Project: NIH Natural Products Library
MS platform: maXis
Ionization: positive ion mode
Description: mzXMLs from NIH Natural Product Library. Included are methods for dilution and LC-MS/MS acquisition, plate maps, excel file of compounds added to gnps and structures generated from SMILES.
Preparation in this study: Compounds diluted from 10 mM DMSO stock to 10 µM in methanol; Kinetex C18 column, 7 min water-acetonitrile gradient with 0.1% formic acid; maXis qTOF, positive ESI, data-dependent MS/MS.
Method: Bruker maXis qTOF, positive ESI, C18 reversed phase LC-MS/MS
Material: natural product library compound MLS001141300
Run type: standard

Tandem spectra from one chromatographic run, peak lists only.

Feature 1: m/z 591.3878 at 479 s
Peak m/z:
177.1170,221.1228,244.1254,312.2962,329.1901,329.2443,336.6965,380.8465,400.8650,406.2024,461.2355,479.2691,480.2650,503.3356,518.3580,529.0567,545.3631,588.4019,589.0243,589.3093,589.3937,591.3859
rel. int.:
22,25,23,24,23,23,27,22,26,27,23,29,41,27,26,33,26,25,27,24,52,100

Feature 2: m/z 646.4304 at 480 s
Peak m/z:
205.0882,216.1402,223.0948,234.1511,242.1122,244.1273,262.1492,278.1344,280.1577,302.1345,414.2610,474.2821,475.2836,584.3859,586.4081,587.4125,588.4095,590.4063,642.9290,643.4254,644.3987,646.4288
rel. int.:
24,37,23,36,22,25,31,33,37,28,40,46,25,24,67,25,22,46,45,24,30,100

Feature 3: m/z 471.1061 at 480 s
Peak m/z:
114.9437,116.0539,117.0551,118.0471,153.0577,160.2029,172.1156,173.1194,174.1133,199.1351,199.1575,222.1900,237.9185,248.0944,287.0365,289.9654,290.2128,338.4159,361.2167,369.2345,469.1306,469.3507
rel. int.:
19,74,17,17,33,16,100,29,17,22,18,15,15,15,20,16,16,15,16,17,16,15

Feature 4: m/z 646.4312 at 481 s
Peak m/z:
125.0577,147.0789,154.0928,162.0622,173.1690,177.0537,216.1369,234.1483,241.1040,262.1400,291.0744,331.1906,336.3282,414.2732,475.2976,478.3224,534.2955,586.4169,589.3657,643.4348,643.9629,646.4267
rel. int.:
27,30,30,29,31,30,71,40,29,29,27,29,29,32,45,42,56,55,31,42,29,100

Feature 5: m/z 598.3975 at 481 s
Peak m/z:
123.1222,131.0733,156.9745,225.1187,226.9560,249.1361,257.9650,283.2587,317.0133,323.0840,401.9222,412.2623,477.3217,505.3394,531.0966,536.3797,538.4236,552.3435,572.6546,589.5518,595.3838,598.3975
rel. int.:
14,13,12,18,11,13,11,13,11,10,10,10,10,16,13,10,10,10,12,14,21,100

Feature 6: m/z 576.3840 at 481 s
Peak m/z:
111.1180,122.1002,147.0885,168.0014,184.8874,187.9417,224.0956,242.9548,283.2801,308.2545,347.7755,409.4344,425.3116,443.2029,465.2565,482.9081,495.2939,540.2957,564.3691,573.4364,574.3505,576.3849
rel. int.:
7,7,6,7,5,6,6,7,5,5,6,8,6,5,6,6,5,7,8,11,6,100

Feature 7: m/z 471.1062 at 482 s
Peak m/z:
116.0535,125.9407,129.9864,135.0507,153.0560,170.9708,172.1179,173.1178,182.9010,193.9757,242.8454,248.0880,268.0415,329.1329,343.2179,349.1874,362.2370,387.2554,423.2414,444.8932,456.3721,469.3346
rel. int.:
63,9,15,15,21,11,100,16,11,10,12,10,10,11,9,10,14,10,10,12,10,13

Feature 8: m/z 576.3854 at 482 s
Peak m/z:
105.1396,122.0953,142.9423,162.9629,177.1120,240.9518,291.0168,297.8640,307.1897,311.1546,325.1587,371.1660,390.7923,405.3170,494.7848,507.2986,541.2955,573.3964,573.4340,574.3719,574.8190,576.3846
rel. int.:
7,7,8,7,9,9,9,7,7,7,7,10,10,7,10,8,9,8,13,18,9,100

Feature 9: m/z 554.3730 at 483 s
Peak m/z:
122.0953,123.1156,128.9537,133.0884,161.0932,219.1918,236.1302,251.1665,257.9139,298.3623,345.7927,366.2497,375.2052,391.2834,392.2816,464.2418,511.2961,550.5727,551.6346,552.6442,552.8633,554.3729
rel. int.:
9,10,8,8,8,10,11,8,9,11,9,9,10,38,9,11,9,8,13,16,11,100

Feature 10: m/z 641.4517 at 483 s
Peak m/z:
153.0511,159.9686,188.9827,243.9424,278.1450,283.2616,284.2553,286.0337,294.2785,310.1409,333.3238,355.1821,365.1902,463.9802,472.2621,477.3193,478.3160,479.3389,583.3633,584.3823,639.4189,641.4434
rel. int.:
21,23,22,20,24,99,25,24,21,24,19,23,25,24,22,100,55,37,24,27,22,45

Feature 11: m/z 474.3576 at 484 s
Peak m/z:
116.0526,118.8990,121.0660,125.0613,128.1490,135.0079,153.0533,154.8448,171.0636,172.1188,174.1289,184.8943,206.0868,235.0474,286.0349,305.1805,330.7742,347.1822,385.0573,417.3058,457.6570,474.3533
rel. int.:
100,19,23,43,36,19,35,22,37,77,22,22,19,19,26,19,22,19,19,33,19,86

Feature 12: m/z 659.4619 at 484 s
Peak m/z:
116.1438,139.1298,169.0375,234.1086,252.8813,257.1442,269.1502,331.1978,333.1403,334.1288,353.2009,381.3047,382.2720,446.2570,463.2903,487.3075,547.3314,548.3240,599.4526,600.4416,657.5351,659.4597
rel. int.:
21,21,21,29,39,22,47,32,50,24,24,25,28,26,24,22,34,28,44,24,25,100

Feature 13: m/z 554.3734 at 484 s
Peak m/z:
129.9864,133.0879,134.1006,147.0668,165.0862,190.1281,215.1298,243.1224,300.2251,311.2916,331.1653,333.1893,386.2221,391.2835,391.3630,421.2211,455.2461,511.3456,551.3762,551.6353,552.3666,554.3729
rel. int.:
8,10,7,9,8,7,7,8,7,10,8,7,8,27,7,7,8,9,8,12,8,100

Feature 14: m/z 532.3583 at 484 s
Peak m/z:
133.0907,142.0893,167.9988,171.0957,184.8468,224.8441,243.1286,249.0607,252.0789,297.2666,321.1016,385.0261,413.3016,446.3174,477.2479,477.3261,495.2974,495.3442,513.1158,530.3264,530.4091,532.3563
rel. int.:
21,20,16,21,19,16,18,17,19,16,17,16,20,16,17,16,62,16,16,16,21,100

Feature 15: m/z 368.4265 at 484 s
Peak m/z:
127.0420,138.0965,142.9304,184.8901,244.1196,256.1653,282.0621,300.1458,301.2018,324.3266,351.1203,353.2717,355.0659,361.7803
rel. int.:
54,53,39,47,24,33,58,30,43,100,57,39,57,41

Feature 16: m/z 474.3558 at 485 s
Peak m/z:
116.0503,118.0475,172.1166,173.1164,174.1156,213.0067,249.0694,249.1012,250.0668,250.1043,273.0530,288.0396,305.1312,306.1239,361.1945,362.1983,362.2349,365.1873,430.2756,471.3740,472.3353,474.3561
rel. int.:
32,10,100,19,10,9,17,9,9,11,8,9,31,12,38,11,26,8,11,9,12,34

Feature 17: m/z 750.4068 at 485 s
Peak m/z:
301.1409,331.1322,387.2039,413.2672,414.2717,487.1882,489.6840,632.4283,653.3218,655.3182,687.4611,693.3467,695.3438,696.3486,709.3785,709.4736,710.3864,711.3793,712.3803,713.3688,747.5014,748.5638
rel. int.:
4,6,7,21,5,6,5,5,5,7,6,20,15,4,100,5,65,49,22,5,8,4

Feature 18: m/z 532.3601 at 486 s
Peak m/z:
128.9513,184.8937,235.9910,242.9173,243.1314,244.8506,249.0589,261.2356,265.0485,268.9656,305.1325,319.3169,342.2635,361.8102,368.2096,379.2054,381.7794,443.2820,495.2981,529.4114,530.4135,532.3597
rel. int.:
8,8,8,8,8,9,8,8,8,9,10,7,8,8,8,9,8,8,100,11,11,45

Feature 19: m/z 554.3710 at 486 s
Peak m/z:
101.0614,158.1160,163.9958,165.1064,177.1145,197.9792,219.8698,229.1468,284.2689,297.2766,298.2691,301.1358,315.1870,402.1812,443.2830,460.7528,507.3338,514.2834,524.2701,539.9111,551.6364,552.3674
rel. int.:
56,55,43,50,64,49,45,59,44,45,43,45,43,43,45,63,46,55,48,56,100,44

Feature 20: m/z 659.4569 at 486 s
Peak m/z:
139.9525,184.8882,188.0752,198.1053,200.1527,219.1120,228.1364,246.1511,256.1370,269.1514,274.1478,292.1521,314.1361,374.1615,381.2644,465.3138,486.2758,487.3078,546.3049,598.4147,599.4277,600.4392
rel. int.:
23,26,24,24,30,26,38,76,45,47,34,100,38,28,36,27,33,27,30,47,47,28

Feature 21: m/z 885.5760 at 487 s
Peak m/z:
158.9633,185.0986,190.9249,226.9566,264.3204,301.1400,310.8284,393.2553,401.9464,413.2630,414.2704,434.7632,473.0992,473.1063,475.0850,476.9525,495.3033,496.3029,497.3049,570.3854,608.8048,883.5566
rel. int.:
15,10,8,12,10,8,9,8,8,42,12,10,11,8,8,11,100,78,13,10,8,10

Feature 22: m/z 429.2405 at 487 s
Peak m/z:
129.9819,148.9750,158.9608,162.0521,173.0617,203.0297,216.9729,223.0898,226.9531,303.1497,303.7981,309.2724,311.2978,312.3074,314.3895,323.2130,369.1962,371.1721,386.1714,412.1818
rel. int.:
39,56,10,38,45,39,31,43,75,35,6,55,100,55,20,15,26,32,24,58

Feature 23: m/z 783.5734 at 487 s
Peak m/z:
155.9986,156.0906,175.9828,184.8956,184.9876,189.0211,224.0659,226.9508,296.1937,301.1461,302.1440,311.3198,391.2838,392.2853,393.1606,393.3031,410.9705,413.2664,414.2681,615.7980,770.5601,781.5378
rel. int.:
16,15,16,15,19,28,20,26,17,36,21,17,79,50,16,49,17,100,83,16,16,38

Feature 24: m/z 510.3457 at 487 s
Peak m/z:
107.0708,122.0985,123.1002,125.0311,146.9052,149.0284,149.0624,172.1152,184.8929,281.8283,282.0723,284.9879,311.1372,372.1678,413.2526,413.2827,413.3463,429.1995,507.3239,507.4871,508.5862,510.3464
rel. int.:
33,72,29,37,36,39,33,41,45,31,33,33,29,27,67,87,32,29,29,32,29,100

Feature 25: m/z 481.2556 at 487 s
Peak m/z:
107.0440,145.0776,150.1311,154.0682,184.8848,220.0680,235.1056,276.8123,295.1909,301.1444,302.8206,312.1140,356.1920,374.2268,396.4152,398.1408,413.2679,414.2878,465.2932,478.3401,478.7580,481.2532
rel. int.:
30,34,27,56,28,40,35,43,40,56,26,56,46,35,35,37,100,39,44,28,45,92

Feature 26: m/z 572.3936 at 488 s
Peak m/z:
146.0982,147.1170,175.1111,202.1215,220.1316,221.1386,230.1191,248.1290,249.1296,266.1380,267.1369,288.1152,306.8133,400.2456,401.2465,460.2667,461.2667,462.2737,512.3781,513.3688,514.3775,572.3896
rel. int.:
16,13,21,47,34,11,23,67,11,36,12,14,11,15,18,51,12,16,24,31,12,100

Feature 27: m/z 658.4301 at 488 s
Peak m/z:
150.1277,173.0660,228.1370,230.1667,246.1499,247.1316,256.1331,274.1465,292.1578,293.1644,310.1636,399.3650,426.2716,442.2862,486.2823,538.3971,546.2989,547.3056,577.4649,598.4017,599.4099,658.4291
rel. int.:
28,21,29,15,20,18,17,30,46,15,21,14,14,16,49,21,26,25,18,50,19,100

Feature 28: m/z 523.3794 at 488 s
Peak m/z:
95.8641,131.1645,137.1067,162.9122,183.0653,233.1900,241.2796,242.8526,268.3057,287.1559,290.2047,301.2089,325.8052,367.2371,373.1560,375.2054,381.3136,387.1382,437.2277,460.1558,488.3427,523.3768
rel. int.:
35,35,45,31,33,35,31,40,31,45,54,31,34,45,43,31,31,36,37,36,33,100

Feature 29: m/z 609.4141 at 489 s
Peak m/z:
140.0611,151.1963,195.1307,225.0532,242.9798,266.1291,279.1684,282.2845,283.2668,283.2724,289.0104,328.0591,330.0798,369.8046,372.2006,380.1253,480.2748,565.2777,574.3423,607.3958,607.4567,609.4149
rel. int.:
13,13,15,17,15,14,14,19,20,18,13,13,20,17,14,13,15,13,13,25,18,100

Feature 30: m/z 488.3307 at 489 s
Peak m/z:
149.0576,158.9659,163.0952,184.8956,202.1261,213.0623,218.9239,245.1283,248.2449,251.1193,305.1348,307.8041,312.9726,320.9592,361.2016,374.2153,388.0825,391.2805,427.1446,473.3431,486.3524,488.3321
rel. int.:
63,49,54,68,59,68,55,62,46,61,59,50,66,53,59,55,46,47,53,49,80,100
